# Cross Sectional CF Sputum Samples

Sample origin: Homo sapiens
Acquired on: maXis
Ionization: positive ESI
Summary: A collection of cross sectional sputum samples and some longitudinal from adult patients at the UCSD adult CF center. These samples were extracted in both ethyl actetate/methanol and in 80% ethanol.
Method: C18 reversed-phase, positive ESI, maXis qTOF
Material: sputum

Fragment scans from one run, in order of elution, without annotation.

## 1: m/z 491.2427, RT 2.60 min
197.101 (1.00), 214.129 (0.97), 297.157 (0.92), 110.070 (0.70), 468.268 (0.67), 479.239 (0.60), 412.194 (0.55), 469.276 (0.54), 337.177 (0.54), 155.081 (0.53), 257.125 (0.53), 115.086 (0.52), 258.106 (0.52), 198.123 (0.51), 368.198 (0.47), 380.167 (0.46), 252.104 (0.45), 275.133 (0.45)

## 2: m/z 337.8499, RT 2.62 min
110.072 (1.00), 129.101 (0.70), 127.085 (0.66), 244.127 (0.57), 235.118 (0.56), 147.075 (0.43), 162.101 (0.38), 186.126 (0.35), 283.179 (0.31), 227.097 (0.27), 155.079 (0.25), 265.158 (0.24), 98.059 (0.23), 166.062 (0.23), 274.123 (0.23), 207.124 (0.22), 167.116 (0.19), 266.166 (0.18)

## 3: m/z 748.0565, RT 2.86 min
155.081 (1.00), 127.088 (0.42), 252.137 (0.30), 748.063 (0.26), 213.120 (0.18), 696.377 (0.15), 623.593 (0.15), 505.910 (0.14), 233.099 (0.13), 550.215 (0.13), 697.025 (0.13), 126.050 (0.13), 321.201 (0.13), 713.432 (0.13), 90.890 (0.12), 156.089 (0.12), 157.923 (0.12), 292.951 (0.12)

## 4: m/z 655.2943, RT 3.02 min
260.087 (1.00), 373.168 (0.38), 145.060 (0.34), 378.132 (0.25), 345.175 (0.22), 379.122 (0.14), 286.139 (0.14), 536.227 (0.14), 261.088 (0.13), 191.080 (0.13), 499.723 (0.12), 149.045 (0.12), 136.079 (0.11), 424.161 (0.11), 284.136 (0.11), 340.200 (0.11), 115.035 (0.10), 272.203 (0.10)

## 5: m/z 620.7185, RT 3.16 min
458.701 (1.00), 148.057 (0.94), 345.137 (0.85), 245.074 (0.83), 244.119 (0.67), 182.090 (0.64), 454.212 (0.62), 268.018 (0.61), 258.110 (0.60), 162.173 (0.59), 303.168 (0.59), 503.740 (0.59), 294.095 (0.58), 330.004 (0.57), 559.219 (0.57), 481.273 (0.56), 93.976 (0.55), 384.143 (0.54)

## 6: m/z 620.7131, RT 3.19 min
422.240 (1.00), 559.231 (0.91), 229.120 (0.90), 567.206 (0.89), 543.229 (0.84), 455.172 (0.81), 365.133 (0.78), 242.076 (0.77), 245.076 (0.77), 432.986 (0.73), 530.737 (0.73), 344.706 (0.72), 430.986 (0.72), 584.786 (0.72), 569.281 (0.70), 203.098 (0.68), 555.736 (0.68), 199.076 (0.67)

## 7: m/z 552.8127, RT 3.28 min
279.133 (1.00), 281.178 (0.53), 329.708 (0.52), 280.134 (0.42), 330.210 (0.38), 184.124 (0.22), 367.245 (0.20), 544.275 (0.19), 170.123 (0.16), 136.072 (0.16), 157.127 (0.15), 472.733 (0.15), 149.993 (0.15), 270.193 (0.14), 281.142 (0.14), 378.228 (0.14), 405.251 (0.14), 471.476 (0.14)

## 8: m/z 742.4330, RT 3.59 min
742.434 (1.00), 524.309 (0.86), 528.343 (0.58), 637.398 (0.40), 394.082 (0.39), 310.211 (0.32), 621.853 (0.32), 423.296 (0.32), 425.246 (0.25), 529.327 (0.23), 619.866 (0.23), 372.095 (0.22), 683.899 (0.21), 478.299 (0.21), 714.059 (0.20), 455.280 (0.20), 558.129 (0.19), 171.114 (0.19)

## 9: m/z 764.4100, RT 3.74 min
764.413 (1.00), 160.041 (0.18), 311.223 (0.14), 233.172 (0.14), 510.203 (0.14), 213.161 (0.14), 529.318 (0.13), 649.383 (0.13), 496.316 (0.12), 570.558 (0.12), 649.020 (0.12), 469.243 (0.12), 463.250 (0.12), 322.153 (0.12), 111.077 (0.11), 373.169 (0.11), 130.104 (0.11), 465.182 (0.11)

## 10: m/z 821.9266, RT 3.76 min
272.170 (1.00), 819.435 (0.34), 335.949 (0.21), 129.105 (0.19), 801.884 (0.18), 767.335 (0.18), 272.226 (0.18), 677.747 (0.18), 500.279 (0.17), 179.037 (0.17), 274.098 (0.17), 183.052 (0.16), 57.926 (0.16), 188.069 (0.15), 175.117 (0.15), 334.166 (0.15), 276.777 (0.14), 476.210 (0.14)

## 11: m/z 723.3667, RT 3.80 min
185.164 (1.00), 213.160 (0.64), 229.153 (0.36), 230.161 (0.22), 285.121 (0.20), 214.161 (0.16), 79.035 (0.16), 499.270 (0.15), 403.216 (0.15), 544.240 (0.14), 634.657 (0.13), 171.081 (0.13), 484.711 (0.13), 157.065 (0.13), 499.301 (0.13), 623.275 (0.13), 552.727 (0.12), 173.124 (0.12)

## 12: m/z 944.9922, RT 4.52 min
944.998 (1.00), 204.086 (0.84), 186.084 (0.68), 465.988 (0.64), 98.061 (0.57), 632.920 (0.57), 247.103 (0.51), 115.038 (0.49), 203.067 (0.49), 295.146 (0.46), 699.883 (0.46), 684.887 (0.43), 220.069 (0.43), 669.687 (0.43), 134.999 (0.41), 533.249 (0.41), 750.959 (0.41), 332.152 (0.40)

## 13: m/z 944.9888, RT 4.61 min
944.998 (1.00), 234.101 (0.38), 581.320 (0.36), 637.665 (0.35), 404.426 (0.35), 227.182 (0.33), 274.082 (0.33), 204.089 (0.31), 334.155 (0.30), 765.260 (0.30), 838.436 (0.30), 864.071 (0.27), 136.080 (0.26), 513.265 (0.26), 399.171 (0.25), 168.040 (0.24), 734.845 (0.23), 298.132 (0.23)

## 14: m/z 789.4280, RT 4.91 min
229.154 (1.00), 373.154 (0.21), 682.352 (0.18), 605.550 (0.16), 537.268 (0.15), 230.156 (0.13), 487.241 (0.13), 669.369 (0.12), 683.379 (0.11), 229.186 (0.11), 486.229 (0.11), 369.202 (0.11), 654.369 (0.10), 101.072 (0.10), 86.093 (0.10), 389.982 (0.10), 455.250 (0.10), 166.090 (0.09)

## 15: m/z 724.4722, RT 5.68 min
437.193 (1.00), 438.198 (0.31), 439.194 (0.14), 173.136 (0.14), 129.104 (0.11), 282.946 (0.11), 310.267 (0.11), 241.075 (0.11), 336.175 (0.11), 240.967 (0.10), 407.202 (0.10), 169.054 (0.10), 332.287 (0.10), 609.962 (0.10), 388.190 (0.09), 495.794 (0.09), 180.057 (0.09), 175.027 (0.09)

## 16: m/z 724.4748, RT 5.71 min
437.190 (1.00), 438.198 (0.37), 437.272 (0.16), 439.197 (0.16), 168.037 (0.15), 313.045 (0.14), 332.399 (0.13), 120.084 (0.12), 297.243 (0.12), 364.253 (0.12), 592.048 (0.12), 722.353 (0.12), 593.844 (0.12), 472.046 (0.11), 664.455 (0.11), 310.258 (0.11), 343.865 (0.11), 348.177 (0.11)

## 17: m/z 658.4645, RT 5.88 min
244.262 (1.00), 245.264 (0.23), 437.196 (0.11), 338.040 (0.09), 511.118 (0.08), 438.190 (0.08), 137.135 (0.08), 225.788 (0.07), 476.166 (0.07), 264.272 (0.07), 439.196 (0.07), 569.068 (0.07), 314.873 (0.07), 337.087 (0.07), 656.155 (0.06), 115.894 (0.06), 293.148 (0.06), 527.276 (0.06)

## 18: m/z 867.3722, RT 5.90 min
453.167 (1.00), 454.171 (0.23), 437.193 (0.18), 438.204 (0.11), 103.976 (0.11), 672.649 (0.11), 492.264 (0.10), 311.219 (0.10), 437.227 (0.10), 359.175 (0.09), 455.147 (0.09), 604.662 (0.09), 829.436 (0.09), 484.313 (0.09), 633.816 (0.09), 482.141 (0.09), 642.867 (0.09), 314.264 (0.08)

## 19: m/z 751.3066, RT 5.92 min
437.192 (1.00), 438.196 (0.38), 337.105 (0.25), 470.652 (0.14), 215.139 (0.13), 321.081 (0.13), 483.906 (0.13), 654.420 (0.13), 183.117 (0.13), 437.244 (0.12), 279.267 (0.12), 421.212 (0.12), 407.929 (0.12), 337.270 (0.12), 130.065 (0.11), 340.046 (0.11), 439.192 (0.11), 331.193 (0.11)

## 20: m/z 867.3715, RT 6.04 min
453.167 (1.00), 454.171 (0.26), 455.171 (0.18), 437.196 (0.12), 438.204 (0.07), 456.170 (0.06), 685.261 (0.05), 453.267 (0.05), 455.441 (0.05), 248.954 (0.04), 642.982 (0.04), 146.980 (0.04), 240.125 (0.04), 391.358 (0.04), 453.301 (0.04), 162.056 (0.04), 303.133 (0.04), 451.411 (0.04)

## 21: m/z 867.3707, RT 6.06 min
453.165 (1.00), 454.170 (0.20), 455.166 (0.11), 456.165 (0.03), 437.189 (0.03), 426.721 (0.02), 452.941 (0.02)

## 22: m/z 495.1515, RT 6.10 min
437.193 (1.00), 438.193 (0.31), 303.117 (0.14), 244.868 (0.13), 437.018 (0.13), 225.045 (0.13), 299.218 (0.13), 104.110 (0.12), 243.135 (0.12), 337.095 (0.12), 219.055 (0.12), 268.233 (0.12), 217.045 (0.11), 436.958 (0.11), 435.982 (0.11), 360.031 (0.11), 98.977 (0.11), 314.937 (0.10)

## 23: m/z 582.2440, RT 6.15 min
437.194 (1.00), 438.196 (0.21), 438.246 (0.16), 489.150 (0.14), 219.026 (0.13), 296.356 (0.13), 407.122 (0.13), 270.324 (0.13), 411.913 (0.12), 349.213 (0.12), 180.888 (0.11), 439.684 (0.11), 440.192 (0.11), 471.157 (0.11), 263.098 (0.11), 349.997 (0.10), 135.001 (0.10), 509.180 (0.10)

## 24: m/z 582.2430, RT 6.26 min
437.192 (1.00), 438.192 (0.34), 151.103 (0.15), 530.426 (0.13), 307.083 (0.12), 499.457 (0.11), 505.017 (0.11), 388.712 (0.11), 344.131 (0.11), 526.318 (0.11), 486.253 (0.10), 175.041 (0.09), 216.936 (0.09), 217.045 (0.09), 371.877 (0.09), 239.147 (0.09), 498.777 (0.09), 173.024 (0.09)

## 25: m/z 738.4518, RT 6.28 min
437.194 (1.00), 184.072 (0.19), 358.179 (0.16), 422.249 (0.15), 185.077 (0.12), 120.079 (0.12), 132.986 (0.12), 324.219 (0.10), 234.229 (0.09), 435.446 (0.09), 188.083 (0.09), 344.821 (0.09), 589.285 (0.09), 579.132 (0.09), 438.196 (0.09), 86.098 (0.09), 223.105 (0.09), 434.816 (0.09)

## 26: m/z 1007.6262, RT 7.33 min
482.324 (1.00), 526.291 (0.43), 341.304 (0.26), 483.325 (0.25), 464.309 (0.23), 527.283 (0.12), 524.370 (0.12), 504.301 (0.10), 548.314 (0.08), 484.337 (0.07), 484.260 (0.07), 341.246 (0.07), 527.333 (0.07), 421.266 (0.07), 691.264 (0.06), 528.318 (0.06), 524.445 (0.06), 343.335 (0.06)

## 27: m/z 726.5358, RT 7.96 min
184.072 (1.00), 337.272 (0.47), 146.984 (0.35), 363.286 (0.30), 185.075 (0.22), 135.119 (0.21), 669.454 (0.19), 364.262 (0.18), 587.540 (0.18), 667.415 (0.18), 545.447 (0.18), 361.261 (0.17), 365.289 (0.17), 224.017 (0.16), 521.449 (0.16), 120.995 (0.14), 339.288 (0.14), 585.538 (0.14)

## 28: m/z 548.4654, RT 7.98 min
219.174 (1.00), 548.466 (0.56), 270.278 (0.43), 271.280 (0.19), 220.176 (0.17), 233.084 (0.13), 270.330 (0.13), 443.243 (0.12), 168.037 (0.11), 235.152 (0.11), 180.156 (0.11), 88.075 (0.11), 48.035 (0.11), 221.179 (0.10), 108.091 (0.10), 117.958 (0.10), 209.955 (0.09), 341.305 (0.09)

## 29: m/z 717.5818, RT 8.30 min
184.072 (1.00), 577.515 (0.29), 578.518 (0.10), 538.317 (0.09), 199.017 (0.08), 227.092 (0.08), 580.529 (0.07), 175.093 (0.07), 359.198 (0.07), 240.239 (0.07), 373.212 (0.06), 223.107 (0.06), 396.827 (0.06), 541.326 (0.06), 72.058 (0.06), 81.073 (0.06), 124.999 (0.06), 282.279 (0.06)

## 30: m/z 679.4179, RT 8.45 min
679.416 (1.00), 184.073 (0.36), 349.214 (0.07), 324.186 (0.06), 87.961 (0.06), 677.410 (0.05), 138.065 (0.05), 228.229 (0.05), 219.179 (0.05), 415.179 (0.05), 269.122 (0.05), 250.956 (0.04), 431.271 (0.04), 564.326 (0.04), 306.103 (0.04), 402.227 (0.04), 268.117 (0.04), 515.736 (0.04)

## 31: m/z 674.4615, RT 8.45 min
323.187 (1.00), 267.123 (0.81), 184.071 (0.62), 433.187 (0.55), 527.299 (0.47), 415.176 (0.44), 471.232 (0.32), 528.317 (0.26), 324.186 (0.25), 490.249 (0.20), 434.192 (0.20), 416.172 (0.19), 219.176 (0.17), 323.249 (0.16), 379.249 (0.16), 307.165 (0.15), 401.163 (0.15), 162.082 (0.14)

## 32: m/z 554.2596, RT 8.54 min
554.258 (1.00), 419.183 (0.29), 119.087 (0.12), 406.168 (0.12), 296.874 (0.08), 333.938 (0.08), 221.138 (0.08), 420.189 (0.08), 530.577 (0.08), 424.224 (0.07), 91.057 (0.07), 209.074 (0.07), 509.140 (0.07), 548.315 (0.06), 496.193 (0.06), 534.081 (0.06), 405.167 (0.06), 86.099 (0.06)

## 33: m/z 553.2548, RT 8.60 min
553.253 (1.00), 419.181 (0.16), 111.114 (0.16), 402.350 (0.16), 363.180 (0.15), 292.182 (0.15), 277.260 (0.15), 247.138 (0.14), 323.228 (0.14), 199.124 (0.14), 369.339 (0.14), 133.064 (0.13), 171.141 (0.13), 121.089 (0.12), 197.123 (0.11), 177.117 (0.11), 376.333 (0.11), 531.667 (0.11)

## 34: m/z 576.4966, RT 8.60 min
576.497 (1.00), 298.309 (0.89), 219.175 (0.20), 129.052 (0.16), 220.178 (0.13), 433.230 (0.13), 124.999 (0.13), 119.084 (0.13), 109.101 (0.12), 237.088 (0.12), 306.211 (0.12), 519.250 (0.12), 124.067 (0.12), 250.987 (0.11), 264.139 (0.11), 264.279 (0.11), 197.989 (0.11), 408.334 (0.10)

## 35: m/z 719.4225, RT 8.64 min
184.073 (1.00), 719.423 (0.45), 577.516 (0.37), 578.522 (0.23), 185.073 (0.16), 137.130 (0.10), 308.292 (0.08), 579.528 (0.08), 674.129 (0.06), 717.596 (0.06), 659.286 (0.06), 473.202 (0.06), 339.281 (0.06), 80.953 (0.05), 314.281 (0.05), 189.107 (0.05), 456.201 (0.05), 239.236 (0.05)

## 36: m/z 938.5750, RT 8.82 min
553.254 (1.00), 554.259 (0.35), 266.174 (0.19), 555.262 (0.19), 250.176 (0.18), 87.043 (0.12), 283.013 (0.11), 141.071 (0.10), 407.258 (0.10), 236.160 (0.10), 408.310 (0.10), 479.795 (0.10), 165.112 (0.10), 759.578 (0.10), 812.598 (0.10), 237.165 (0.09), 699.547 (0.09), 259.216 (0.09)

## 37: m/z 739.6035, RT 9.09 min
381.297 (1.00), 382.300 (0.33), 184.074 (0.13), 603.533 (0.05), 383.302 (0.04), 146.982 (0.02)

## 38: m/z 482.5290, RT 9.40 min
482.528 (1.00), 282.314 (0.18), 62.984 (0.17), 337.266 (0.17), 163.142 (0.15), 90.977 (0.15), 169.106 (0.15), 288.329 (0.15), 464.517 (0.15), 167.080 (0.14), 286.307 (0.14), 84.002 (0.14), 168.037 (0.13), 229.002 (0.13), 256.293 (0.13), 134.013 (0.13), 186.888 (0.13), 210.050 (0.13)

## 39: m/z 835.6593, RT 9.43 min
184.073 (1.00), 835.662 (0.36), 146.978 (0.25), 362.274 (0.20), 361.276 (0.20), 693.629 (0.17), 776.593 (0.16), 652.600 (0.16), 185.077 (0.15), 747.479 (0.15), 779.542 (0.15), 780.553 (0.15), 474.366 (0.13), 777.583 (0.13), 778.552 (0.12), 264.268 (0.12), 164.992 (0.12), 653.605 (0.11)

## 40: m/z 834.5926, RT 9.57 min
492.477 (1.00), 184.073 (0.92), 236.236 (0.49), 816.573 (0.41), 361.271 (0.35), 747.488 (0.32), 834.599 (0.30), 264.268 (0.28), 652.596 (0.26), 116.106 (0.25), 653.546 (0.22), 832.586 (0.22), 109.106 (0.21), 651.565 (0.20), 768.482 (0.20), 777.607 (0.19), 219.209 (0.19), 341.132 (0.18)

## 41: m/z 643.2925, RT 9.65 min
643.293 (1.00), 510.191 (0.03), 567.265 (0.03), 135.078 (0.03), 310.127 (0.03), 279.117 (0.03), 95.086 (0.02), 213.165 (0.02), 399.065 (0.02), 242.844 (0.02), 528.067 (0.02), 309.114 (0.02), 144.091 (0.02), 253.056 (0.02), 464.412 (0.02), 522.245 (0.02), 235.055 (0.02), 623.305 (0.02)

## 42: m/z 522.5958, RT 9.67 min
522.594 (1.00), 350.374 (0.26), 520.579 (0.16), 254.315 (0.15), 270.319 (0.14), 80.950 (0.13), 184.077 (0.12), 267.088 (0.11), 448.339 (0.11), 448.292 (0.11), 465.234 (0.11), 463.338 (0.11), 337.132 (0.10), 165.092 (0.10), 244.262 (0.09), 404.432 (0.09), 282.269 (0.09), 281.267 (0.09)

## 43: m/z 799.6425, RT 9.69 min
184.074 (1.00), 178.125 (0.17), 796.516 (0.14), 177.111 (0.14), 185.076 (0.11), 621.485 (0.09), 797.620 (0.08), 736.532 (0.08), 176.116 (0.08), 176.074 (0.08), 643.303 (0.07), 758.530 (0.07), 178.098 (0.07), 86.097 (0.06), 183.941 (0.06), 180.112 (0.06), 796.608 (0.06), 799.642 (0.06)

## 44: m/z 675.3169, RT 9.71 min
675.318 (1.00), 354.190 (0.19), 324.144 (0.18), 377.109 (0.16), 186.891 (0.14), 353.184 (0.13), 474.291 (0.12), 509.166 (0.12), 165.032 (0.11), 255.213 (0.10), 204.069 (0.10), 431.395 (0.10), 627.183 (0.10), 163.004 (0.09), 200.048 (0.09), 207.145 (0.09), 204.112 (0.09), 215.081 (0.09)

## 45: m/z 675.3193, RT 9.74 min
675.321 (1.00), 323.144 (0.15), 241.057 (0.12), 242.188 (0.10), 585.528 (0.10), 151.113 (0.10), 184.886 (0.10), 264.263 (0.10), 291.198 (0.10), 346.274 (0.10), 377.978 (0.09), 165.031 (0.09), 375.177 (0.09), 221.129 (0.09), 511.340 (0.08), 669.421 (0.08), 203.099 (0.08), 285.057 (0.08)

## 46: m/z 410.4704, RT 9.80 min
410.471 (1.00), 186.220 (0.25), 80.052 (0.13), 108.082 (0.12), 243.144 (0.12), 207.009 (0.11), 69.082 (0.11), 269.921 (0.11), 123.083 (0.10), 184.072 (0.10), 284.821 (0.09), 237.183 (0.08), 158.152 (0.08), 332.123 (0.08), 394.178 (0.07), 262.871 (0.07), 283.213 (0.06), 270.333 (0.06)

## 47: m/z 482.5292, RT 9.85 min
482.529 (1.00), 226.251 (0.18), 254.280 (0.16), 255.254 (0.12), 151.150 (0.11), 286.304 (0.11), 343.151 (0.11), 297.326 (0.11), 82.061 (0.11), 255.284 (0.11), 323.890 (0.10), 411.204 (0.10), 268.293 (0.10), 148.055 (0.10), 104.045 (0.10), 296.918 (0.10), 91.076 (0.10), 336.883 (0.10)

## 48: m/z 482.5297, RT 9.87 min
482.528 (1.00), 465.526 (0.24), 226.249 (0.21), 254.285 (0.21), 255.279 (0.20), 281.951 (0.15), 230.249 (0.14), 184.883 (0.14), 464.524 (0.14), 258.279 (0.14), 147.053 (0.13), 109.002 (0.13), 294.997 (0.13), 399.338 (0.13), 151.147 (0.12), 196.162 (0.11), 466.530 (0.11), 155.187 (0.11)

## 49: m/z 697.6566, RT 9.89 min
360.323 (1.00), 361.324 (0.44), 364.253 (0.18), 313.028 (0.11), 80.950 (0.11), 405.932 (0.11), 247.060 (0.10), 346.211 (0.10), 95.923 (0.10), 357.294 (0.10), 148.123 (0.10), 274.751 (0.10), 177.117 (0.09), 460.295 (0.09), 681.152 (0.09), 189.115 (0.09), 516.473 (0.09), 359.745 (0.08)

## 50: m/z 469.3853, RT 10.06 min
469.385 (1.00), 466.495 (0.24), 467.418 (0.24), 424.224 (0.21), 467.367 (0.19), 281.978 (0.19), 214.245 (0.18), 147.016 (0.17), 466.304 (0.17), 467.522 (0.17), 226.248 (0.16), 245.266 (0.15), 270.249 (0.14), 267.182 (0.13), 409.255 (0.13), 175.984 (0.12), 184.894 (0.12), 384.039 (0.12)

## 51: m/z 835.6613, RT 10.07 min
184.071 (1.00), 778.543 (0.34), 86.094 (0.25), 361.277 (0.20), 779.523 (0.19), 777.591 (0.16), 575.509 (0.15), 184.189 (0.15), 411.369 (0.15), 491.774 (0.15), 627.551 (0.15), 239.087 (0.14), 833.580 (0.14), 261.066 (0.14), 159.114 (0.13), 366.202 (0.13), 776.595 (0.13), 208.004 (0.13)

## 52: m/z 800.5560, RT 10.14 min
184.073 (1.00), 164.008 (0.26), 146.982 (0.23), 219.174 (0.22), 800.549 (0.14), 660.533 (0.14), 798.532 (0.14), 796.524 (0.13), 757.522 (0.11), 798.610 (0.10), 215.163 (0.10), 621.479 (0.10), 191.111 (0.09), 182.023 (0.09), 211.146 (0.09), 797.526 (0.08), 86.096 (0.08), 185.085 (0.08)

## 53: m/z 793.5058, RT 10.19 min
793.506 (1.00), 184.072 (0.21), 606.547 (0.07), 185.077 (0.05), 607.553 (0.05), 666.478 (0.04), 726.571 (0.04), 605.550 (0.04), 314.237 (0.04), 735.531 (0.04), 514.344 (0.04), 313.240 (0.03), 402.219 (0.03), 725.562 (0.03), 461.101 (0.03), 175.135 (0.03), 345.253 (0.03), 561.402 (0.03)

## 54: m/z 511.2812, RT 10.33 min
508.579 (1.00), 142.936 (0.41), 509.578 (0.37), 256.299 (0.15), 254.282 (0.12), 499.856 (0.11), 241.220 (0.11), 81.069 (0.10), 185.158 (0.10), 492.544 (0.09), 170.095 (0.09), 278.145 (0.09), 508.665 (0.09), 208.109 (0.09), 275.298 (0.08), 317.086 (0.08), 343.125 (0.08), 206.901 (0.08)

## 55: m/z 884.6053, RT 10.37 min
884.606 (1.00), 283.015 (0.07), 828.560 (0.06), 677.436 (0.06), 184.070 (0.06), 443.882 (0.06), 383.267 (0.05), 160.031 (0.05), 564.671 (0.05), 401.302 (0.05), 756.558 (0.05), 820.607 (0.05), 845.277 (0.05), 792.869 (0.05), 348.934 (0.05), 419.190 (0.05), 441.231 (0.04), 697.749 (0.04)

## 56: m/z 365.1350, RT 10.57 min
309.158 (1.00), 95.084 (0.92), 162.999 (0.85), 160.036 (0.78), 136.073 (0.76), 246.124 (0.74), 250.286 (0.74), 167.037 (0.70), 255.149 (0.68), 136.960 (0.66), 264.163 (0.64), 240.927 (0.61), 307.172 (0.55), 348.356 (0.55), 246.102 (0.54), 296.152 (0.54), 363.177 (0.53), 320.134 (0.46)

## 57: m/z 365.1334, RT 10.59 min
230.104 (1.00), 107.082 (0.93), 199.076 (0.87), 348.148 (0.84), 88.075 (0.79), 90.977 (0.79), 241.119 (0.76), 107.050 (0.73), 274.132 (0.72), 173.126 (0.71), 136.921 (0.68), 263.104 (0.68), 322.175 (0.64), 363.249 (0.56), 189.107 (0.55), 184.891 (0.52), 200.096 (0.49), 279.094 (0.48)

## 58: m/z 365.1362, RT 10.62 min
237.098 (1.00), 222.076 (0.89), 183.085 (0.86), 280.112 (0.76), 248.086 (0.72), 207.131 (0.68), 310.999 (0.68), 146.023 (0.66), 184.886 (0.65), 282.302 (0.59), 320.095 (0.58), 158.959 (0.51), 324.148 (0.47), 173.192 (0.45)

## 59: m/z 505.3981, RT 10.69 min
234.023 (1.00), 220.007 (0.85), 503.279 (0.75), 210.886 (0.72), 156.953 (0.68), 270.968 (0.67), 233.075 (0.65), 301.015 (0.64), 317.114 (0.61), 371.166 (0.59), 330.998 (0.58), 207.102 (0.57), 244.840 (0.57), 442.210 (0.57), 209.083 (0.56), 270.315 (0.56), 399.803 (0.56), 457.285 (0.55)

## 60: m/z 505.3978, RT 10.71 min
502.385 (1.00), 503.362 (0.86), 242.284 (0.85), 288.879 (0.85), 194.021 (0.81), 106.116 (0.79), 189.028 (0.76), 268.845 (0.75), 313.176 (0.75), 252.877 (0.74), 216.916 (0.73), 184.895 (0.71), 361.270 (0.70), 362.241 (0.67), 289.065 (0.66), 182.074 (0.65), 313.046 (0.65), 268.298 (0.61)
